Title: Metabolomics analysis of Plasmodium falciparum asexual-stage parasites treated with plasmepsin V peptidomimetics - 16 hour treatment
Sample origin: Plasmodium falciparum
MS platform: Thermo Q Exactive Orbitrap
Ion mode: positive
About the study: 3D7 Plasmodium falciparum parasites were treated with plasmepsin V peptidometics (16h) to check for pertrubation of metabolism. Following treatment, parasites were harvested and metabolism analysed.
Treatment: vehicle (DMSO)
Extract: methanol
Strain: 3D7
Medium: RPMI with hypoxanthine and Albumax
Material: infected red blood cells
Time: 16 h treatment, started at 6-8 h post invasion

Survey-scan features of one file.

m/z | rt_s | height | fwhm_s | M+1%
239.085 | 634 | 1.8e6 | 16 | -
239.066 | 634 | 1.3e6 | 8 | -
472.175 | 634 | 5.3e5 | 19 | 15
684.679 | 634 | 4.6e5 | 9 | -
234.077 | 637 | 2.6e6 | 60 | 10
248.149 | 637 | 6.3e5 | 14 | -
162.076 | 639 | 3.3e6 | 11 | 7
118.086 | 647 | 3.2e7 | 14 | 5
132.102 | 648 | 1.7e7 | 14 | 7
86.096 | 648 | 1.8e6 | 14 | 6
154.084 | 648 | 9.9e5 | 10 | 6
276.101 | 649 | 4.4e5 | 14 | -
173.042 | 657 | 5.2e5 | 13 | -
104.053 | 670 | 4.0e5 | 13 | -
150.058 | 672 | 1.2e7 | 14 | 7
188.128 | 672 | 2.5e6 | 15 | 10
133.032 | 672 | 1.5e6 | 13 | 6
194.048 | 673 | 3.8e5 | 23 | -
205.097 | 678 | 1.8e6 | 18 | -
188.070 | 678 | 6.5e5 | 16 | 11
234.096 | 678 | 3.6e5 | 17 | 13
206.102 | 687 | 1.6e6 | 19 | 8
205.118 | 687 | 1.4e6 | 14 | 9
199.127 | 694 | 1.4e6 | 16 | -
246.090 | 694 | 5.9e5 | 16 | -
274.910 | 695 | 3.5e5 | 84 | -
154.134 | 696 | 6.5e5 | 16 | 10
198.124 | 697 | 1.4e7 | 16 | -
191.102 | 699 | 1.8e6 | 15 | 8
224.113 | 700 | 3.8e5 | 13 | 7
160.097 | 707 | 6.0e5 | 18 | 4
186.076 | 712 | 4.2e5 | 41 | -
204.086 | 713 | 1.6e6 | 40 | -
244.079 | 716 | 2.2e6 | 39 | -
176.128 | 720 | 5.7e5 | 19 | -
203.139 | 723 | 2.3e6 | 15 | 11
118.086 | 726 | 7.6e6 | 15 | 6
222.097 | 726 | 7.7e5 | 39 | -
140.068 | 727 | 5.0e5 | 7 | -
172.133 | 731 | 2.0e6 | 15 | 12
160.097 | 732 | 3.9e5 | 16 | -
278.116 | 736 | 1.4e6 | 18 | -
116.062 | 737 | 4.1e5 | 12 | -
274.092 | 739 | 8.0e5 | 20 | 16
194.117 | 739 | 6.2e5 | 130 | 19
327.158 | 739 | 5.9e5 | 16 | 14
116.070 | 740 | 5.4e7 | 15 | 6
138.052 | 740 | 5.1e5 | 14 | -
314.084 | 741 | 4.8e5 | 23 | 15
229.154 | 745 | 1.5e6 | 16 | 13
262.128 | 748 | 4.0e6 | 15 | 11
344.090 | 749 | 1.0e7 | 14 | 16
255.100 | 757 | 9.6e5 | 16 | 10
160.133 | 760 | 7.2e6 | 15 | 8
162.112 | 762 | 1.1e7 | 15 | 8
146.117 | 762 | 9.6e6 | 15 | 8
175.058 | 762 | 2.7e6 | 16 | 6
192.087 | 762 | 3.7e5 | 13 | -
153.076 | 764 | 1.4e6 | 13 | -
170.102 | 764 | 4.5e5 | 13 | 7
163.060 | 765 | 8.2e5 | 14 | 8
226.045 | 765 | 5.5e5 | 17 | 11
117.054 | 765 | 3.4e5 | 16 | 6
204.063 | 766 | 2.0e6 | 16 | 13
182.081 | 767 | 1.0e7 | 16 | 9
136.076 | 768 | 5.4e5 | 16 | 11
165.054 | 769 | 9.9e5 | 16 | -
220.037 | 769 | 5.7e5 | 17 | -
144.102 | 771 | 5.9e5 | 17 | -
385.128 | 773 | 3.8e5 | 13 | -
366.132 | 777 | 5.5e5 | 112 | -
406.131 | 784 | 2.1e6 | 16 | 17
314.084 | 785 | 5.3e5 | 15 | 15
401.176 | 786 | 3.5e5 | 15 | 16
166.053 | 787 | 1.7e6 | 16 | 5
422.105 | 787 | 1.3e6 | 16 | 16
384.149 | 787 | 1.2e6 | 15 | 15
274.092 | 787 | 5.9e5 | 15 | 15
292.102 | 787 | 3.5e5 | 14 | 9
189.123 | 791 | 6.1e5 | 17 | 9
203.052 | 797 | 1.7e6 | 26 | 8
277.089 | 801 | 7.1e5 | 15 | 10
219.026 | 802 | 2.0e6 | 18 | 7
198.097 | 802 | 1.3e6 | 21 | 7
180.086 | 802 | 9.8e5 | 22 | 10
272.134 | 802 | 5.6e5 | 13 | -
293.063 | 803 | 1.2e6 | 12 | 10
370.052 | 803 | 7.5e5 | 15 | -
559.157 | 804 | 9.1e5 | 14 | 25
348.070 | 807 | 1.2e7 | 13 | 12
320.090 | 807 | 4.3e5 | 17 | 13
386.025 | 807 | 3.7e5 | 13 | 17
136.062 | 807 | 3.5e5 | 15 | -
250.051 | 808 | 8.7e5 | 37 | 10
686.097 | 811 | 3.8e5 | 14 | -
212.095 | 813 | 2.3e7 | 245 | 7
149.023 | 813 | 7.9e5 | 105 | -
542.068 | 814 | 9.0e5 | 13 | 18
332.561 | 815 | 4.3e6 | 13 | 26
664.115 | 815 | 4.0e6 | 14 | 29
205.068 | 816 | 1.4e7 | 21 | 7
702.070 | 816 | 3.9e5 | 13 | 30
331.254 | 820 | 4.1e5 | 28 | -
183.086 | 821 | 3.6e7 | 19 | 7
221.042 | 821 | 1.6e7 | 18 | 7
200.113 | 821 | 9.1e6 | 19 | -
165.076 | 821 | 6.0e6 | 20 | -
387.147 | 821 | 5.0e6 | 17 | 14
147.065 | 821 | 3.0e6 | 20 | 8
129.054 | 821 | 2.2e6 | 18 | 7
214.118 | 821 | 1.7e6 | 15 | 11
214.091 | 821 | 1.1e6 | 232 | -
111.044 | 821 | 5.1e5 | 21 | -
228.144 | 824 | 9.7e5 | 17 | 10
191.102 | 825 | 1.7e6 | 13 | 7
230.113 | 825 | 9.7e5 | 17 | 9
201.116 | 825 | 5.4e5 | 21 | 22
231.145 | 825 | 4.7e5 | 14 | -
166.079 | 825 | 3.9e5 | 20 | -
258.109 | 829 | 9.0e6 | 15 | 8
263.073 | 831 | 4.9e5 | 24 | 14
711.069 | 835 | 3.4e5 | 19 | 17
375.223 | 836 | 6.0e5 | 13 | 20
223.081 | 837 | 1.0e6 | 18 | 10
713.065 | 838 | 3.9e5 | 23 | -
90.055 | 839 | 5.7e5 | 5 | -
412.138 | 840 | 3.8e5 | 12 | 19
251.123 | 841 | 4.2e5 | 14 | 7
258.119 | 842 | 1.6e6 | 10 | 10
132.066 | 843 | 3.0e7 | 10 | -
198.097 | 845 | 4.4e6 | 11 | 7
180.086 | 845 | 7.4e5 | 11 | -
133.069 | 846 | 1.7e6 | 14 | -
86.060 | 846 | 5.9e5 | 14 | -
308.090 | 847 | 4.2e7 | 16 | 12
279.047 | 847 | 1.5e6 | 18 | 11
384.002 | 850 | 8.8e5 | 15 | -
346.046 | 851 | 5.6e6 | 14 | 13
114.066 | 851 | 5.4e5 | 15 | -
729.039 | 851 | 4.6e5 | 11 | 23
132.035 | 852 | 1.2e6 | 18 | -
87.079 | 852 | 4.8e5 | 10 | -
343.165 | 853 | 6.8e5 | 10 | -
220.030 | 853 | 3.4e5 | 8 | -
132.076 | 854 | 4.7e8 | 16 | 4
263.146 | 854 | 7.6e6 | 10 | 10
90.055 | 854 | 5.5e6 | 15 | -
133.074 | 855 | 5.0e6 | 16 | 3
90.055 | 856 | 5.0e6 | 4 | 5
132.115 | 856 | 1.3e6 | 14 | -
453.844 | 856 | 5.4e5 | 26 | -
358.244 | 856 | 4.9e5 | 15 | -
219.026 | 857 | 4.0e6 | 41 | -
132.087 | 857 | 3.5e6 | 17 | -
132.063 | 857 | 1.6e6 | 6 | -
421.958 | 857 | 9.0e5 | 15 | 11
170.032 | 857 | 4.9e5 | 16 | -
276.727 | 859 | 7.3e5 | 46 | 35
341.763 | 859 | 5.8e5 | 36 | -
87.079 | 859 | 4.0e5 | 6 | -
120.065 | 860 | 2.7e6 | 14 | 5
194.033 | 860 | 1.1e6 | 21 | -
110.071 | 860 | 4.0e5 | 20 | -
252.107 | 861 | 1.4e6 | 13 | -
364.117 | 861 | 4.4e5 | 18 | -
129.066 | 862 | 2.2e6 | 14 | 7
156.077 | 863 | 1.6e7 | 23 | 6
184.073 | 863 | 4.0e6 | 16 | 5
132.055 | 863 | 4.2e5 | 9 | -
90.055 | 865 | 1.3e6 | 6 | -
214.091 | 873 | 5.4e5 | 73 | -
230.095 | 874 | 8.7e6 | 14 | 11
268.051 | 874 | 3.4e6 | 14 | 11
148.060 | 875 | 4.0e7 | 15 | 6
186.106 | 875 | 6.0e5 | 14 | -
102.055 | 875 | 5.6e5 | 18 | -
186.016 | 876 | 2.2e6 | 13 | 7
446.936 | 876 | 5.4e5 | 12 | 11
261.928 | 876 | 5.4e5 | 17 | 11
223.972 | 877 | 9.0e5 | 15 | -
146.092 | 880 | 5.9e5 | 17 | -
94.929 | 880 | 4.0e5 | 23 | -
147.052 | 882 | 8.0e5 | 13 | -
185.032 | 885 | 6.6e6 | 18 | 5
147.067 | 885 | 9.4e5 | 14 | -
130.066 | 885 | 3.9e5 | 10 | -
717.465 | 886 | 3.7e5 | 34 | 46
147.076 | 888 | 1.6e8 | 16 | 5
130.050 | 888 | 4.1e7 | 16 | 5
222.988 | 888 | 6.0e5 | 14 | -
148.073 | 890 | 1.1e6 | 18 | -
147.088 | 890 | 1.1e6 | 13 | -
94.929 | 890 | 6.5e5 | 10 | -
101.071 | 890 | 6.2e5 | 11 | -
147.121 | 890 | 4.7e5 | 14 | -
147.096 | 891 | 1.4e6 | 10 | -
147.086 | 891 | 8.1e5 | 17 | -
147.060 | 891 | 7.2e5 | 11 | -
134.045 | 898 | 1.4e6 | 12 | 5
245.113 | 907 | 4.8e5 | 15 | 13
133.061 | 910 | 4.7e6 | 13 | 5
171.016 | 910 | 3.2e6 | 13 | 5
208.972 | 910 | 4.3e5 | 15 | 4
281.063 | 915 | 4.3e5 | 15 | 8
250.051 | 927 | 2.9e6 | 111 | -
246.917 | 927 | 5.2e5 | 14 | 5
171.005 | 928 | 4.7e5 | 13 | -
208.961 | 928 | 3.5e5 | 15 | -
178.873 | 937 | 8.2e5 | 63 | -
359.237 | 937 | 7.7e5 | 101 | -
176.103 | 938 | 5.7e6 | 12 | 6
159.076 | 938 | 1.5e6 | 12 | 8
94.929 | 938 | 1.1e6 | 90 | -
214.059 | 938 | 8.9e5 | 14 | 8
276.831 | 940 | 4.5e5 | 58 | -
106.050 | 941 | 1.1e6 | 13 | 3
176.875 | 946 | 3.6e6 | 66 | -
314.787 | 946 | 4.4e5 | 53 | -
232.841 | 947 | 4.3e5 | 58 | -
376.787 | 947 | 4.2e5 | 56 | 3
491.299 | 950 | 5.6e5 | 95 | 32
359.739 | 951 | 3.7e5 | 80 | 37
298.992 | 959 | 7.2e5 | 12 | 8
243.026 | 959 | 6.6e5 | 12 | 7
399.144 | 959 | 5.3e5 | 18 | 22
336.948 | 959 | 3.5e5 | 13 | 9
174.896 | 962 | 1.3e6 | 15 | -
212.852 | 962 | 8.6e5 | 21 | -
310.828 | 962 | 3.8e5 | 12 | -
122.081 | 966 | 4.2e5 | 22 | -
219.026 | 1021 | 3.1e6 | 16 | 7
198.097 | 1022 | 8.5e5 | 13 | 8
340.080 | 1041 | 4.2e5 | 14 | -
242.642 | 1042 | 1.4e6 | 18 | 28
307.083 | 1046 | 1.6e6 | 14 | 26
346.046 | 1046 | 3.5e5 | 13 | 12
613.158 | 1047 | 2.5e6 | 14 | 26
651.113 | 1047 | 1.1e6 | 12 | 28
308.091 | 1112 | 1.4e6 | 42 | -
356.075 | 1115 | 1.5e6 | 14 | 13
149.023 | 1128 | 5.5e5 | 448 | -
206.152 | 1130 | 1.4e6 | 24 | 22
341.003 | 1132 | 7.5e5 | 51 | 10
322.992 | 1132 | 5.2e5 | 49 | -
362.985 | 1136 | 3.5e5 | 63 | -
131.118 | 1186 | 2.6e6 | 26 | 7
369.249 | 1235 | 6.2e5 | 16 | 21
357.249 | 1240 | 2.9e6 | 15 | 20
179.128 | 1240 | 1.4e6 | 15 | 19
104.107 | 1241 | 2.6e6 | 22 | 6
189.160 | 1281 | 1.7e6 | 13 | 11
246.181 | 1293 | 2.3e6 | 11 | 12
252.163 | 1294 | 5.8e5 | 10 | 27
133.097 | 1322 | 4.1e6 | 15 | 6
116.070 | 1322 | 1.4e6 | 15 | 6
115.086 | 1322 | 4.7e5 | 15 | 7
147.113 | 1359 | 9.2e5 | 14 | 7
175.119 | 1444 | 7.6e6 | 27 | 7
149.023 | 1659 | 8.9e5 | 27 | -
214.090 | 1660 | 3.6e5 | 19 | -
349.264 | 1661 | 5.1e5 | 27 | 43
234.077 | 1662 | 4.8e5 | 14 | -
223.096 | 1662 | 3.8e5 | 22 | -
192.138 | 1663 | 2.0e6 | 31 | -
199.169 | 1663 | 6.8e5 | 24 | 24
194.117 | 1663 | 3.7e5 | 28 | -
279.158 | 1664 | 2.2e6 | 27 | 19
329.005 | 1664 | 7.6e5 | 30 | -
340.293 | 1664 | 3.6e5 | 7 | -
310.242 | 1664 | 3.4e5 | 5 | -
462.348 | 1665 | 5.8e5 | 12 | -
217.180 | 1665 | 5.2e5 | 23 | -
340.339 | 1665 | 3.9e5 | 12 | -
276.195 | 1666 | 9.0e5 | 29 | -
249.184 | 1666 | 3.9e5 | 42 | -
304.248 | 1666 | 4.5e5 | 18 | -
193.142 | 1666 | 3.6e5 | 18 | -
218.110 | 1667 | 5.9e5 | 22 | -
209.165 | 1668 | 8.5e5 | 31 | 24
393.311 | 1668 | 7.9e5 | 21 | -
268.104 | 1668 | 6.2e5 | 48 | -
158.154 | 1668 | 6.0e5 | 28 | -
462.850 | 1668 | 4.6e5 | 10 | -
327.008 | 1669 | 7.6e5 | 20 | -
400.243 | 1669 | 3.7e5 | 21 | -
497.336 | 1670 | 6.2e5 | 19 | -
453.466 | 1670 | 3.6e5 | 14 | -
234.133 | 1671 | 3.1e6 | 31 | -
230.247 | 1671 | 6.4e5 | 28 | -
231.185 | 1671 | 5.8e5 | 17 | -
310.242 | 1672 | 4.8e5 | 4 | -
227.151 | 1672 | 3.6e5 | 7 | -
217.107 | 1673 | 4.6e6 | 33 | -
114.091 | 1673 | 7.5e5 | 21 | -
272.233 | 1673 | 7.0e5 | 31 | -
228.179 | 1674 | 7.2e6 | 41 | -
277.229 | 1674 | 1.0e6 | 41 | 28
249.205 | 1674 | 6.4e5 | 33 | -
340.191 | 1674 | 4.8e5 | 10 | -
239.089 | 1674 | 4.0e5 | 21 | -
235.136 | 1675 | 3.7e5 | 14 | -
453.395 | 1676 | 7.2e5 | 8 | -
249.157 | 1678 | 8.7e5 | 33 | -
113.334 | 1678 | 4.7e5 | 38 | -
362.742 | 1678 | 6.8e5 | 20 | -
229.181 | 1678 | 6.3e5 | 38 | -
100.112 | 1680 | 4.9e5 | 42 | -
363.289 | 1681 | 4.0e5 | 9 | -
362.240 | 1682 | 1.5e6 | 24 | -
351.250 | 1683 | 1.8e7 | 26 | 45
475.325 | 1683 | 1.3e7 | 30 | 27
456.351 | 1683 | 9.0e5 | 33 | -
462.350 | 1683 | 6.1e5 | 5 | -
215.175 | 1683 | 3.5e5 | 21 | -
227.199 | 1684 | 4.3e5 | 28 | -
464.836 | 1685 | 6.0e5 | 25 | -
461.856 | 1685 | 4.1e5 | 6 | -
276.728 | 1686 | 2.1e6 | 44 | -
340.302 | 1686 | 1.1e6 | 32 | -
453.409 | 1686 | 1.0e6 | 37 | -
698.543 | 1686 | 9.6e5 | 28 | -
331.755 | 1686 | 7.2e5 | 28 | -
340.338 | 1686 | 6.2e5 | 13 | -
724.568 | 1686 | 5.6e5 | 21 | -
566.427 | 1686 | 4.5e5 | 16 | 41
340.259 | 1688 | 1.8e8 | 37 | 42
227.175 | 1688 | 5.7e7 | 41 | -
453.844 | 1688 | 3.7e6 | 35 | -
362.788 | 1688 | 5.4e5 | 10 | -
453.343 | 1689 | 1.5e8 | 37 | 27
679.510 | 1689 | 6.0e7 | 28 | 40
470.369 | 1689 | 3.4e7 | 35 | 28
701.492 | 1689 | 1.1e7 | 24 | 40
696.536 | 1689 | 9.2e6 | 27 | 42
331.253 | 1689 | 1.6e6 | 43 | -
227.677 | 1689 | 1.1e6 | 13 | -
464.333 | 1689 | 8.8e5 | 28 | -
498.401 | 1689 | 8.1e5 | 38 | -
477.331 | 1689 | 5.7e5 | 31 | -
342.264 | 1689 | 5.1e5 | 7 | -
85.064 | 1689 | 4.8e5 | 30 | -
404.233 | 1689 | 4.2e5 | 9 | -
682.517 | 1690 | 1.1e6 | 26 | -
343.305 | 1691 | 6.5e5 | 18 | -
341.262 | 1692 | 1.8e7 | 37 | -
341.763 | 1692 | 3.1e6 | 33 | -
352.252 | 1692 | 1.7e6 | 24 | -
454.848 | 1692 | 4.3e5 | 6 | -
340.293 | 1693 | 8.3e5 | 29 | -
340.203 | 1693 | 6.9e5 | 28 | -
453.450 | 1693 | 5.9e5 | 7 | -
340.179 | 1695 | 4.3e5 | 5 | -
143.118 | 1697 | 3.4e5 | 13 | -
452.359 | 1699 | 3.7e5 | 23 | -
231.124 | 1705 | 5.2e5 | 19 | -
215.129 | 1713 | 6.4e5 | 24 | 13
122.060 | 1716 | 3.7e5 | 19 | -
151.032 | 1775 | 1.9e6 | 23 | 7
